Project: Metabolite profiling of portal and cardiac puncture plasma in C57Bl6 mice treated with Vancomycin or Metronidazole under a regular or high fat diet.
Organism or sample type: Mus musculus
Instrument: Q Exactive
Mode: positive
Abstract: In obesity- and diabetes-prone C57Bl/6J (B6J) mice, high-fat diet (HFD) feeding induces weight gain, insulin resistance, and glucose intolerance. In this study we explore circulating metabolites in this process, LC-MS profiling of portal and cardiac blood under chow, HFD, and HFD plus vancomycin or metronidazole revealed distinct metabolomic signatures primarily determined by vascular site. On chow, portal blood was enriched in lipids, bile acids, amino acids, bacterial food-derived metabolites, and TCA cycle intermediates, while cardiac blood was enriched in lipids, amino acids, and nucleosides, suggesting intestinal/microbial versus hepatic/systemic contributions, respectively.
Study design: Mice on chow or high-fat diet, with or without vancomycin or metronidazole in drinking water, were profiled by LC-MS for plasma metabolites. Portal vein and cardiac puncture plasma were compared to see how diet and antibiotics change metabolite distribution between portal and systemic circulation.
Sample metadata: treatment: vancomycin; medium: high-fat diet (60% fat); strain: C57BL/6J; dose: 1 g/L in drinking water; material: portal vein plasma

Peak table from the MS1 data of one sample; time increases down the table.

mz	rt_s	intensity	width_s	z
237.085	401	2.0e5	4	-
745.585	401	2.1e5	2	-
743.573	401	6.1e5	3	-
87.619	401	5.6e5	3	-
799.594	401	2.3e5	3	-
87.508	402	2.9e6	3	-
196.646	402	6.2e5	3	-
301.119	402	4.0e5	3	-
87.733	402	2.6e5	2	-
196.897	402	2.5e5	3	-
84.282	402	9.2e5	1	-
87.172	402	8.6e5	3	-
87.622	402	5.6e5	4	-
770.561	402	5.5e5	4	1
754.531	402	3.9e5	4	-
192.064	402	1.7e5	1	-
84.393	402	9.9e5	1	-
117.065	402	4.3e5	3	-
771.597	402	2.5e5	5	-
209.091	403	5.2e5	3	-
399.355	403	2.5e5	2	-
84.617	403	3.1e5	2	-
84.059	403	1.8e5	5	-
84.507	403	1.9e6	2	-
124.999	403	1.8e5	2	-
425.343	403	3.1e5	3	-
84.505	404	6.6e5	4	-
379.129	404	1.9e5	2	-
84.730	404	1.7e5	3	-
84.507	404	2.1e6	4	-
184.072	404	1.4e6	11	-
424.339	404	1.1e6	3	-
84.619	404	1.0e6	4	-
189.639	405	7.9e5	4	2
189.889	405	3.2e5	5	-
178.133	405	1.7e5	4	-
159.969	405	1.8e5	5	-
84.617	405	5.3e5	4	-
270.216	405	3.9e5	4	-
771.061	405	1.8e5	2	-
746.562	406	1.3e6	4	1
744.584	406	2.4e6	4	1
744.547	406	1.7e6	3	1
425.284	406	2.7e5	4	-
754.529	406	2.9e5	4	1
774.628	406	2.5e5	5	1
84.731	406	1.9e5	2	-
216.112	406	1.7e5	1	-
730.532	407	2.7e6	3	1
398.323	407	1.1e6	3	1
81.616	407	8.2e5	1	-
718.568	407	7.6e5	3	1
774.556	407	3.1e5	4	1
769.551	407	2.8e5	2	2
81.393	407	2.4e5	3	-
781.045	407	2.4e5	3	-
565.358	407	2.3e5	3	-
778.528	407	1.9e5	1	-
748.575	407	6.6e5	3	1
720.547	407	5.2e5	3	-
81.728	407	3.7e5	3	-
782.052	407	2.6e5	1	-
768.542	407	1.9e5	3	2
206.091	407	1.7e5	2	-
102.127	407	1.6e6	3	-
81.617	407	1.0e6	2	-
564.355	407	8.9e5	3	-
81.615	407	6.8e5	2	-
81.727	407	2.4e5	3	-
182.984	407	2.3e5	3	-
427.300	408	2.8e5	12	-
704.516	408	2.0e5	3	-
88.075	408	4.7e5	3	-
245.094	408	1.8e5	3	-
369.283	408	1.8e5	2	-
707.535	408	7.0e5	3	1
721.550	408	2.4e5	3	-
246.077	408	2.2e5	11	-
167.089	409	2.3e6	1	-
102.127	409	2.0e6	1	1
648.375	409	1.4e6	4	1
720.583	409	1.3e6	4	1
653.330	409	2.9e5	4	1
204.038	409	1.7e5	10	-
706.532	409	1.7e6	3	-
128.130	409	7.9e5	1	-
301.282	409	4.6e5	3	1
371.324	409	3.1e5	3	-
252.180	409	2.2e5	3	-
114.065	409	2.3e5	5	-
347.139	410	8.4e5	3	1
191.080	410	3.8e5	3	1
193.096	410	3.3e5	4	1
396.308	410	3.2e5	3	1
393.305	410	2.9e5	2	1
213.062	410	1.9e5	3	-
394.292	410	1.9e5	3	1
144.981	410	8.8e5	5	1
272.206	410	5.0e5	3	1
369.121	410	4.2e5	3	1
151.096	410	3.6e5	13	-
118.064	410	2.5e5	10	-
103.053	410	1.9e5	3	-
243.072	410	1.9e5	3	-
210.049	411	2.2e6	3	1
221.091	411	7.5e5	3	1
131.048	411	4.5e5	3	-
167.083	411	3.4e5	3	-
190.085	411	2.7e5	3	1
397.108	411	2.7e5	2	-
239.147	411	2.4e5	11	-
149.059	411	7.5e5	3	-
100.111	411	1.7e5	4	-
188.067	411	2.8e5	2	-
157.109	411	2.2e5	3	-
172.123	411	2.0e5	3	-
175.133	411	1.7e5	3	-
127.124	412	1.0e6	3	1
776.572	412	2.8e5	3	1
218.099	412	1.1e6	3	1
405.158	412	1.6e5	3	-
372.308	412	1.2e6	3	1
370.292	412	1.1e6	3	1
130.158	412	5.5e5	5	1
135.101	412	2.6e5	12	-
195.122	413	6.1e5	35	-
88.112	413	3.6e5	4	-
204.044	413	2.9e5	3	-
130.097	414	5.9e5	4	1
173.077	414	4.5e5	4	1
226.950	414	3.8e5	6	1
83.060	414	3.3e5	13	-
100.111	414	2.3e5	7	-
101.070	415	9.1e5	8	-
75.099	415	6.7e5	1	-
240.179	415	1.9e5	10	-
172.151	415	1.7e6	1	-
143.153	415	4.5e5	8	1
145.169	415	3.1e5	11	1
139.122	415	2.8e5	11	1
132.101	415	2.3e5	8	-
128.081	415	1.0e6	3	1
171.184	415	5.4e5	11	-
286.221	415	4.3e5	3	1
173.200	415	3.2e5	10	1
146.164	415	2.4e5	6	-
72.080	415	4.0e5	1	-
124.086	416	3.7e5	12	-
158.153	416	4.2e5	3	1
155.010	416	5.2e5	3	-
368.276	416	2.2e5	4	-
347.296	417	5.9e5	3	1
276.124	417	2.0e5	2	-
391.281	417	2.2e5	12	-
274.095	417	3.1e5	2	-
74.060	417	2.6e5	3	-
235.159	417	2.1e5	5	-
294.030	417	1.8e5	4	-
198.184	418	3.8e5	39	-
118.064	418	2.2e5	26	-
365.276	418	8.6e5	4	-
123.043	418	5.6e5	3	-
119.048	418	2.9e5	3	-
396.184	418	2.6e5	2	-
226.043	418	1.7e6	4	1
147.043	418	2.4e5	3	-
362.017	418	2.3e5	4	-
150.127	419	1.8e6	4	-
613.334	419	2.7e5	2	-
261.129	419	2.2e5	2	-
234.156	419	1.4e6	6	-
194.127	419	6.8e5	5	-
167.153	419	5.4e5	19	-
154.122	419	5.3e5	3	-
608.381	419	4.7e5	4	-
187.021	419	2.5e5	19	-
126.054	419	2.3e5	2	-
159.970	419	2.3e5	3	-
159.972	419	2.2e5	3	-
151.130	420	2.7e5	3	-
692.400	420	1.2e6	4	1
697.355	420	6.5e5	4	1
140.999	420	3.6e5	23	-
355.217	420	5.9e5	4	2
346.704	420	3.8e5	2	-
344.277	420	2.6e5	3	-
90.976	421	5.1e5	14	-
209.104	421	2.6e5	7	-
229.201	421	2.5e5	7	-
185.164	421	9.6e5	3	1
226.950	421	5.4e5	5	-
100.111	421	2.2e5	21	-
100.075	421	2.2e5	35	-
158.963	421	2.2e5	6	-
102.127	422	2.8e6	3	-
217.103	422	4.1e5	11	-
109.075	422	1.9e5	3	-
143.153	422	4.5e5	23	-
173.077	422	4.5e5	5	-
145.169	422	2.8e5	22	-
87.055	422	2.1e5	5	-
101.070	423	8.1e5	5	-
139.122	423	2.8e5	23	-
74.097	423	2.4e5	1	-
116.081	423	8.7e5	3	1
160.107	423	7.3e5	3	1
133.105	424	1.5e6	2	-
90.091	424	3.5e5	4	-
192.158	424	5.5e5	4	1
144.981	424	3.5e5	9	1
102.127	424	2.5e6	2	1
130.086	424	7.9e5	4	1
782.561	425	3.1e5	11	1
237.085	425	6.8e5	4	1
312.038	425	3.5e5	4	1
397.127	425	2.2e5	4	1
329.140	425	4.9e5	3	1
244.051	425	2.1e5	4	-
482.216	426	2.0e5	3	1
133.098	426	3.3e5	3	1
118.097	426	3.2e5	4	-
173.127	426	2.2e5	4	-
133.104	427	2.6e6	1	-
75.099	428	9.0e5	1	-
75.099	428	1.0e6	3	-
797.645	429	2.0e5	4	-
786.648	429	2.5e6	5	-
799.661	429	1.0e6	6	-
783.630	429	7.8e5	5	1
189.086	429	4.4e5	4	-
130.086	429	1.0e6	1	-
652.406	430	3.9e5	4	1
240.179	430	1.8e5	20	-
166.052	430	1.0e6	4	1
170.024	430	3.9e5	3	-
188.034	430	2.1e5	4	-
736.426	430	7.3e5	5	1
377.230	430	1.3e6	4	2
194.021	430	9.0e5	4	1
133.031	431	2.8e6	2	1
104.052	431	8.9e5	3	1
368.717	431	3.6e5	4	2
771.630	431	3.4e5	4	1
302.194	431	3.2e5	3	1
344.226	431	1.9e5	4	-
405.116	431	1.8e5	5	2
204.044	431	2.1e5	11	-
779.596	431	2.0e5	5	-
757.614	431	1.2e6	4	1
316.246	431	2.6e5	3	1
773.645	432	9.1e5	6	1
789.668	432	5.5e5	6	1
759.630	433	1.9e6	5	1
273.088	433	7.0e5	3	1
745.615	433	3.3e5	4	-
781.612	433	2.9e5	6	1
727.567	433	4.9e5	5	1
192.158	433	1.7e5	4	1
87.099	433	6.3e5	3	-
329.140	434	3.7e5	3	1
397.127	434	1.6e5	3	-
259.090	434	2.8e5	4	-
312.038	434	2.7e5	5	-
364.103	434	1.9e5	5	1
729.584	434	2.0e6	4	1
753.580	434	5.1e5	3	1
751.564	434	3.5e5	4	1
314.230	435	2.7e5	5	1
132.107	435	1.6e5	4	-
123.091	435	8.1e5	2	-
114.091	436	6.8e5	1	-
717.584	436	3.4e5	5	-
165.112	436	1.8e5	21	-
123.091	437	8.8e5	3	1
116.106	437	6.2e5	1	-
78.171	437	4.9e5	1	-
718.587	437	1.8e5	4	-
214.084	437	2.1e5	5	-
184.072	438	6.4e5	13	-
443.294	438	2.8e5	3	1
236.163	438	2.2e5	4	1
78.173	438	8.1e5	4	-
78.172	438	6.0e5	4	-
78.284	438	3.4e5	3	-
726.052	438	2.4e5	3	1
78.283	438	2.3e5	3	-
741.523	438	1.8e5	3	-
130.108	439	2.8e5	7	-
114.091	439	1.1e6	4	1
719.564	439	2.3e5	4	1
400.246	439	1.9e5	3	-
780.451	440	3.6e5	3	1
357.233	440	2.5e5	4	1
696.431	440	2.0e5	4	1
116.106	440	2.9e6	4	1
689.553	440	1.7e6	4	1
399.243	440	1.4e6	4	2
390.730	440	2.2e5	3	2
785.406	441	2.3e5	3	-
723.534	441	1.2e6	2	1
793.536	441	6.1e5	5	1
675.537	441	3.9e5	3	1
401.721	441	3.2e5	2	2
711.534	441	1.2e6	2	1
779.521	441	2.1e5	3	1
791.521	441	2.0e5	3	1
102.127	442	2.6e6	17	-
176.065	442	1.6e5	4	-
232.113	442	1.8e5	2	-
697.519	442	7.2e5	3	1
237.073	443	1.8e5	7	-
310.199	443	2.2e5	3	-
765.506	443	2.1e5	2	-
226.925	443	1.7e5	4	-
568.889	443	6.9e5	5	-
669.866	443	2.1e5	3	-
635.874	443	1.2e6	6	-
226.932	443	4.8e5	6	-
90.971	443	2.4e5	2	-
70.539	443	2.1e5	6	-
130.085	443	1.8e5	2	-
90.973	444	7.2e5	3	-
90.972	444	4.2e5	3	-
70.540	444	3.8e5	6	-
157.083	444	2.2e5	5	-
78.092	444	1.9e5	6	-
142.085	444	2.5e5	5	-
736.850	444	2.4e6	6	1
236.070	444	1.6e6	6	-
668.864	444	1.6e6	6	-
703.358	444	6.6e5	5	-
771.345	444	6.3e5	5	-
737.352	444	5.9e5	5	2
669.366	444	4.7e5	4	-
78.094	444	3.4e5	6	-
132.002	444	1.6e6	7	-
432.915	444	1.1e6	7	-
226.935	444	1.0e6	6	-
92.980	444	5.8e5	6	-
226.968	444	5.7e5	5	-
600.878	444	5.0e5	6	-
304.057	444	2.4e5	5	-
226.961	445	1.8e6	5	-
85.648	445	2.7e5	5	-
108.987	445	2.1e5	2	-
299.121	445	1.6e5	3	-
135.002	445	7.1e5	7	-
202.179	445	5.5e5	4	1
270.975	445	3.5e5	5	-
259.073	445	2.6e5	3	-
372.043	445	1.6e5	5	-
431.914	445	2.9e6	6	-
772.848	445	3.6e5	6	-
160.967	446	6.9e5	6	-
101.003	446	4.1e5	6	-
277.096	446	2.3e5	4	-
636.875	446	4.5e5	6	-
185.114	446	4.0e5	7	-
158.956	446	6.9e5	6	-
105.042	446	6.8e5	6	-
199.989	446	3.2e5	6	-
639.889	446	1.7e5	3	-
635.372	447	3.4e5	3	-
303.036	447	1.6e5	3	-
146.092	447	2.1e5	2	-
698.427	447	2.1e5	2	-
630.441	447	3.4e5	5	-
299.104	448	1.2e6	3	1
321.085	448	4.2e5	2	-
343.067	448	4.0e5	2	1
261.129	448	2.9e5	11	-
158.972	448	2.2e5	5	-
217.103	448	6.1e5	6	-
608.461	448	1.7e5	2	-
164.067	449	4.1e5	7	-
286.199	449	1.8e5	3	-
168.037	449	1.6e5	2	-
162.049	449	2.2e6	1	-
118.085	449	2.1e6	1	-
173.077	449	7.5e5	4	-
118.122	449	3.8e5	3	-
242.924	449	2.7e5	5	-
145.107	449	1.3e6	2	1
72.080	449	9.4e5	1	-
222.078	450	1.8e5	2	-
104.106	450	1.7e6	3	-
200.974	450	2.3e5	6	-
268.960	450	2.1e5	4	-
142.085	451	4.2e5	7	-
423.734	451	2.8e5	3	2
433.997	451	6.8e5	3	1
366.009	451	6.3e5	3	1
501.984	451	4.7e5	3	1
505.070	451	2.8e5	3	1
379.246	451	2.7e5	5	2
569.971	451	2.2e5	3	-
102.127	451	2.9e6	4	-
230.036	451	1.8e6	3	1
369.095	451	1.4e6	3	1
421.256	451	1.1e6	4	2
